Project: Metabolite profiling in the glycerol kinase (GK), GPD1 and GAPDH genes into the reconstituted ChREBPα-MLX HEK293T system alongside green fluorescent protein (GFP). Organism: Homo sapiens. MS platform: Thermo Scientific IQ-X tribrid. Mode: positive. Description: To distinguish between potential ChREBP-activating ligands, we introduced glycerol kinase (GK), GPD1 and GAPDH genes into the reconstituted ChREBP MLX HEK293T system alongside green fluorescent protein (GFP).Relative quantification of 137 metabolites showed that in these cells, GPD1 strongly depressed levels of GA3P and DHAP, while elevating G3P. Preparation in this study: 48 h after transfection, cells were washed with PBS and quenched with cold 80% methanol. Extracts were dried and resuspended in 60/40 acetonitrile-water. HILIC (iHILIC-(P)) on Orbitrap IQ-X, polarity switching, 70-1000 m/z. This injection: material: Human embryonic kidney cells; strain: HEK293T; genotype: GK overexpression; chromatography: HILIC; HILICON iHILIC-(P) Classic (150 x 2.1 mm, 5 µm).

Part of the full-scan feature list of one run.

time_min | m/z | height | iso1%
6.31 | 417.272 | 5.0e4 | -
6.33 | 152.071 | 6.0e5 | 10
6.33 | 278.124 | 4.7e5 | 12
6.33 | 172.097 | 3.0e5 | -
6.33 | 260.113 | 1.4e5 | -
6.33 | 716.063 | 1.1e5 | -
6.33 | 391.054 | 9.7e4 | -
6.33 | 261.091 | 5.4e4 | -
6.33 | 395.048 | 5.4e4 | -
6.33 | 230.047 | 4.9e4 | -
6.33 | 304.151 | 4.8e4 | -
6.33 | 123.079 | 4.1e4 | -
6.33 | 877.070 | 3.2e4 | -
6.33 | 870.081 | 3.1e4 | -
6.33 | 312.548 | 3.1e4 | -
6.36 | 244.129 | 2.7e5 | -
6.36 | 290.117 | 2.1e5 | -
6.36 | 293.081 | 7.5e4 | -
6.36 | 185.165 | 5.7e4 | -
6.36 | 378.097 | 5.4e4 | -
6.36 | 158.093 | 5.2e4 | -
6.36 | 366.134 | 4.2e4 | -
6.36 | 337.052 | 3.5e4 | -
6.36 | 326.124 | 3.4e4 | -
6.38 | 203.103 | 3.5e5 | 8
6.38 | 786.165 | 3.2e5 | 36
6.38 | 340.048 | 3.2e5 | -
6.38 | 157.025 | 2.2e5 | -
6.38 | 342.045 | 1.3e5 | -
6.38 | 153.041 | 7.3e4 | -
6.38 | 265.032 | 6.1e4 | -
6.38 | 348.071 | 4.0e4 | -
6.38 | 339.049 | 4.0e4 | -
6.38 | 289.042 | 3.2e4 | -
6.41 | 338.051 | 4.3e5 | -
6.41 | 336.054 | 2.1e5 | -
6.41 | 285.048 | 1.8e5 | -
6.41 | 121.966 | 1.3e5 | -
6.41 | 287.045 | 1.2e5 | -
6.41 | 283.050 | 1.1e5 | -
